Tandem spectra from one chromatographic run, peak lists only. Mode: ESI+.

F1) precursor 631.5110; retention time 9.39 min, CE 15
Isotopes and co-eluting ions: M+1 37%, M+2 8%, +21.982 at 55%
317.2550 28%; 316.2502 100%; 257.1715 3%; 85.0209 7%

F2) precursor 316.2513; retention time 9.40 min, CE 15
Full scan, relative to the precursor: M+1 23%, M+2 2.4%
316.2503 100%; 257.1730 16%; 155.1378 3%; 144.0962 13%; 129.0704 1%; 95.0789 2%; 86.0250 3%; 85.0215 65%; 84.0736 3%; 81.0632 2%

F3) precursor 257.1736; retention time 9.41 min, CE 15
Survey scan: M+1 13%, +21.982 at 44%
250.1735 8%; 249.8162 17%; 226.1330 8%; 203.0938 29%; 200.8163 15%; 193.1627 9%; 193.0952 8%; 176.9276 16%; 176.8454 11%; 175.9277 7%; 175.8627 8%; 174.1538 13%; 167.0781 25%; 158.8089 15%; 151.1643 22%; 147.1495 7%; 144.0964 100%; 141.9145 18%; 127.0481 26%; 85.0196 39%; 84.0734 14%; 58.9002 12%

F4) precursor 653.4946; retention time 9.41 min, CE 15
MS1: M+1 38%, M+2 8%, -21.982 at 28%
653.4968 7%; 643.9918 4%; 505.0510 4%; 494.0591 2%; 481.3326 3%; 452.2908 3%; 436.0120 2%; 419.7463 6%; 395.7609 4%; 381.8436 3%; 341.2456 7%; 339.2404 12%; 338.8396 2%; 338.2321 50%; 281.1638 3%; 280.1646 13%; 279.3064 2%; 279.1573 100%; 265.8481 6%; 194.1315 7%; 173.0874 3%; 102.0876 5%

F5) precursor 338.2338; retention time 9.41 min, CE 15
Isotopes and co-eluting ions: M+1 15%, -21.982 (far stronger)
332.2824 28%; 322.1762 19%; 317.1181 46%; 301.0614 23%; 297.8766 44%; 293.0442 25%; 279.1517 37%; 279.0745 28%; 277.0902 100%; 245.9605 22%; 240.8871 38%; 230.1031 31%; 226.8711 35%; 205.1155 79%; 201.0565 29%; 193.0501 28%; 182.0539 61%; 176.8452 29%; 173.9331 21%; 166.0783 15%; 109.0254 22%; 105.0273 19%

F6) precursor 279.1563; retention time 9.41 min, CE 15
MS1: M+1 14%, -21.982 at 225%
249.0150 5%; 203.8575 10%; 202.1063 5%; 201.0419 100%; 200.9155 5%; 200.0334 10%; 199.8635 9%; 183.9759 5%; 183.0342 12%; 178.9061 13%; 174.0485 5%; 173.0454 28%; 172.0329 13%; 171.0359 16%; 161.0867 8%; 156.8825 5%; 156.8613 7%; 153.0617 7%; 124.0438 19%; 96.0002 5%; 84.9542 18%; 83.0408 5%

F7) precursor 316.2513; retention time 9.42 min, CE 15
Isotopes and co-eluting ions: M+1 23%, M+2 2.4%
316.2502 100%; 258.1758 2%; 257.1729 12%; 173.1471 1%; 155.1363 1%; 145.1007 2%; 144.0962 12%; 95.0785 2%; 86.0249 4%; 85.0216 55%; 84.0733 2%; 81.0627 2%

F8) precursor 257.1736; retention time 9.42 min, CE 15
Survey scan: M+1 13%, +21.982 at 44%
228.1116 23%; 203.0698 5%; 202.0730 12%; 201.1243 6%; 157.0722 15%; 145.0798 10%; 144.0957 41%; 141.8689 13%; 132.9687 7%; 124.9841 7%; 113.9835 36%; 111.8859 11%; 107.1329 100%; 90.9716 11%; 85.0211 42%; 67.0248 10%

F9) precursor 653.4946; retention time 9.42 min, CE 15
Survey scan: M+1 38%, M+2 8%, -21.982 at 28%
628.7939 10%; 627.5125 17%; 609.6971 12%; 567.0521 21%; 564.8472 79%; 525.6575 27%; 503.2495 17%; 489.2075 9%; 485.9437 28%; 439.7498 44%; 414.6893 23%; 413.7226 17%; 390.1701 15%; 374.1299 42%; 340.8178 16%; 339.2447 25%; 339.2370 62%; 338.2343 53%; 280.1618 56%; 279.1596 100%; 279.1502 64%; 259.1637 16%

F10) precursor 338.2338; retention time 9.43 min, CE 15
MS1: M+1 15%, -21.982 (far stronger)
284.7171 32%; 279.2429 100%; 279.1560 19%; 275.1700 22%; 192.8679 45%; 192.0228 18%; 191.0123 47%; 177.1587 52%; 173.9936 20%; 166.0783 16%; 149.9696 34%; 118.8842 23%; 98.9528 25%; 63.9306 55%

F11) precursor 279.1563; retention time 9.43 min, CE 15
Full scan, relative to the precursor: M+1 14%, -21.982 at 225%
259.8009 10%; 233.1514 9%; 230.9874 11%; 224.0207 8%; 221.1153 8%; 219.1312 9%; 208.8808 13%; 202.0505 31%; 202.0447 9%; 201.0405 100%; 200.9836 10%; 199.0932 15%; 173.0478 47%; 171.0309 21%; 157.0147 10%; 153.0610 41%; 141.0681 12%; 135.8679 8%; 133.0031 8%; 125.8927 10%; 119.0783 18%; 77.0321 28%

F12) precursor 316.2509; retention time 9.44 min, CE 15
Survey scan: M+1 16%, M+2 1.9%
316.2501 100%; 258.1775 3%; 257.1757 14%; 256.0765 1%; 255.3136 2%; 199.1102 1%; 155.1370 1%; 145.0996 2%; 144.0971 13%; 110.9563 2%; 86.0251 3%; 85.0216 60%; 84.0735 2%; 82.0665 2%; 81.0630 2%; 71.0784 1%; 69.0649 1%

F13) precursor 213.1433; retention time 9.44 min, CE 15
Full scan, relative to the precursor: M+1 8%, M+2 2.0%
188.0847 93%; 172.0686 68%; 141.0654 82%; 137.0562 95%; 133.9243 48%; 130.9274 36%; 129.0658 61%; 122.9413 48%; 116.9261 77%; 105.1177 89%; 83.9236 68%; 54.0170 100%

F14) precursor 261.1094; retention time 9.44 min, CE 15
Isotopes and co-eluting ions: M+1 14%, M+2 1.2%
261.1097 98%; 246.0885 62%; 205.0968 61%; 204.0606 28%; 199.1472 42%; 183.0417 25%; 181.8711 24%; 181.0084 20%; 171.0511 63%; 161.0506 42%; 151.9179 14%; 144.0879 26%; 130.9002 17%; 105.0638 100%; 85.0208 43%; 68.0964 51%

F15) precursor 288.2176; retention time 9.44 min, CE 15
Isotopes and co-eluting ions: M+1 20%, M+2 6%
288.2149 17%; 275.7004 11%; 268.0652 17%; 263.1325 11%; 245.1020 16%; 232.9048 13%; 231.0967 11%; 220.9176 14%; 208.8965 24%; 203.0900 16%; 189.9214 9%; 181.0968 36%; 169.9265 15%; 159.0679 16%; 144.8593 38%; 144.0937 13%; 129.0885 14%; 114.9779 9%; 112.9474 10%; 101.0560 8%; 85.0218 100%

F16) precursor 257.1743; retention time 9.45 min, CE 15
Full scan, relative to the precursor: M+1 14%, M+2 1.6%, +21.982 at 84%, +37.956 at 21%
254.8084 4%; 254.7663 4%; 254.7433 100%; 248.8188 3%; 229.9285 4%; 205.2640 3%; 201.1082 2%; 194.9743 3%; 186.0570 3%; 160.9868 3%; 157.0373 3%; 156.0880 3%; 153.0610 4%; 141.0651 2%; 130.9181 6%; 129.0701 4%; 105.0625 2%; 104.1309 5%; 97.0198 2%; 85.0237 5%

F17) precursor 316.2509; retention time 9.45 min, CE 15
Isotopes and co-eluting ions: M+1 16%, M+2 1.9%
316.2510 100%; 257.1739 14%; 155.1377 3%; 144.0963 19%; 95.0783 3%; 86.0250 7%; 85.0216 89%; 84.0731 3%

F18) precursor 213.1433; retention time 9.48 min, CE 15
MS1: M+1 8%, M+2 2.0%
202.0718 32%; 178.0739 35%; 175.0130 31%; 168.0071 52%; 163.8290 35%; 143.0831 42%; 142.0712 42%; 128.0555 37%; 124.9597 91%; 117.0639 100%; 113.9580 38%; 97.9620 26%; 85.9391 26%; 84.8642 29%; 77.0303 68%; 73.9375 34%

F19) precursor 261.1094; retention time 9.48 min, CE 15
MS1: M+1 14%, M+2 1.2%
261.1128 45%; 261.1061 74%; 234.1588 16%; 218.1100 18%; 217.1020 16%; 201.8858 19%; 183.1022 32%; 176.9064 18%; 161.1283 32%; 152.0590 100%; 134.9673 16%; 122.9679 25%; 102.8692 17%; 85.0212 41%

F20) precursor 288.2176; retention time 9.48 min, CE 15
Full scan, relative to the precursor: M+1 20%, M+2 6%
263.1006 13%; 253.1039 24%; 249.0462 25%; 229.1207 11%; 226.2152 19%; 208.9977 12%; 204.1332 13%; 187.0017 18%; 171.8604 48%; 167.0311 14%; 163.9133 9%; 158.8817 13%; 144.9193 15%; 144.0975 20%; 134.9888 9%; 128.8678 15%; 128.1106 13%; 127.8544 14%; 105.0095 9%; 85.0212 100%; 84.0750 49%

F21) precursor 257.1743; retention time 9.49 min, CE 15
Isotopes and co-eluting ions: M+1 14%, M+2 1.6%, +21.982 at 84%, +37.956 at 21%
240.0586 17%; 215.8856 100%; 205.1455 45%; 200.9217 39%; 199.1519 20%; 169.8583 32%; 148.9637 11%; 141.0641 15%; 132.0507 30%; 128.8900 12%; 119.0718 25%; 117.0610 17%; 92.9600 17%

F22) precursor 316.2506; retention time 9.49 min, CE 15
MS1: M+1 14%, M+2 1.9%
316.2512 100%; 304.1966 3%; 274.2424 2%; 259.9631 2%; 257.1733 13%; 216.0274 2%; 199.2337 2%; 179.9016 3%; 155.1361 4%; 145.1006 2%; 144.0965 23%; 129.0746 3%; 86.0241 3%; 85.0215 82%; 84.0747 2%

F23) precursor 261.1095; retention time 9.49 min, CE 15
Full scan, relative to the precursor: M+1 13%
258.9017 3%; 258.8585 3%; 258.8355 100%; 192.9799 4%; 190.9303 6%; 180.9169 4%; 168.0811 6%; 164.0443 14%; 157.0619 11%; 156.8917 4%; 154.9054 8%; 151.9160 14%; 151.8412 5%; 139.0641 4%; 133.9064 13%; 133.0279 9%; 123.1120 6%; 116.0140 39%; 108.9555 5%; 96.9543 3%; 86.9899 7%; 79.0491 12%

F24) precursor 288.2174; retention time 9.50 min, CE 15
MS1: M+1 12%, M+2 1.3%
288.2214 100%; 284.8375 36%; 278.2150 25%; 275.9131 64%; 269.1350 77%; 208.9291 43%; 200.0769 27%; 198.1079 33%; 177.0982 51%; 168.0868 48%; 165.1651 23%; 165.0037 15%; 158.0681 17%; 151.0638 25%; 145.0624 18%; 135.0650 29%; 88.9237 48%; 85.0216 65%

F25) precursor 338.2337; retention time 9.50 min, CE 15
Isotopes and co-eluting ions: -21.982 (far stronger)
327.2077 21%; 314.2169 100%; 299.1843 16%; 279.1553 49%; 262.9282 21%; 256.8103 20%; 254.2518 17%; 237.9080 35%; 235.8777 21%; 223.0562 56%; 184.9387 78%; 170.9225 23%; 154.1148 55%; 150.9913 21%; 147.1122 52%; 133.9345 47%; 121.0942 21%; 115.0513 78%; 85.0212 23%

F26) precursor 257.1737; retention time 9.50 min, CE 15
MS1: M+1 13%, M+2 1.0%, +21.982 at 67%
257.1731 59%; 246.1335 76%; 217.9904 37%; 202.1348 55%; 194.9550 61%; 189.1423 73%; 184.9493 37%; 174.9819 43%; 138.1556 100%; 137.0882 39%; 128.1679 37%; 118.0597 86%; 85.0207 31%; 84.9477 88%

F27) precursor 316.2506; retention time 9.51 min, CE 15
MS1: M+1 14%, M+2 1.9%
316.2505 100%; 257.1759 10%; 155.1343 3%; 152.1042 1%; 145.0971 2%; 144.0949 16%; 95.0792 4%; 86.0252 5%; 85.0211 56%; 84.0743 4%

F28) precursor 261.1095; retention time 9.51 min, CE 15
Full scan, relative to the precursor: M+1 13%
261.1096 100%; 246.0886 32%; 219.0503 17%; 179.1401 24%; 177.0945 25%; 177.0371 32%; 175.0678 18%; 174.8569 38%; 164.8301 14%; 163.0009 13%; 150.9097 12%; 134.9669 21%; 109.0375 30%

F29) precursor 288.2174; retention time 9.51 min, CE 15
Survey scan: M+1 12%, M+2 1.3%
288.2208 34%; 274.1104 23%; 271.1559 55%; 270.2407 16%; 249.0462 15%; 242.9459 13%; 236.8773 21%; 202.0573 21%; 199.0876 20%; 197.0051 12%; 187.0602 26%; 172.8573 12%; 166.0897 12%; 165.9812 24%; 158.1008 21%; 153.0637 12%; 151.0478 18%; 140.9078 22%; 91.0461 73%; 85.0213 100%; 60.0726 16%; 58.0577 24%

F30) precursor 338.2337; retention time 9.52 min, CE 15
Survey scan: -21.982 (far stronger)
338.2352 47%; 336.0120 40%; 331.4081 29%; 304.3044 44%; 299.1295 31%; 298.7227 43%; 293.0899 29%; 279.8643 43%; 279.1602 80%; 279.1518 70%; 235.0061 74%; 232.0880 37%; 215.8466 100%; 204.9627 44%; 191.0143 60%; 178.9623 50%; 167.8559 31%; 144.0944 43%; 132.9701 31%; 105.0268 31%; 101.9309 39%; 54.9122 26%

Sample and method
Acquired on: Waters SYNAPT G2-S
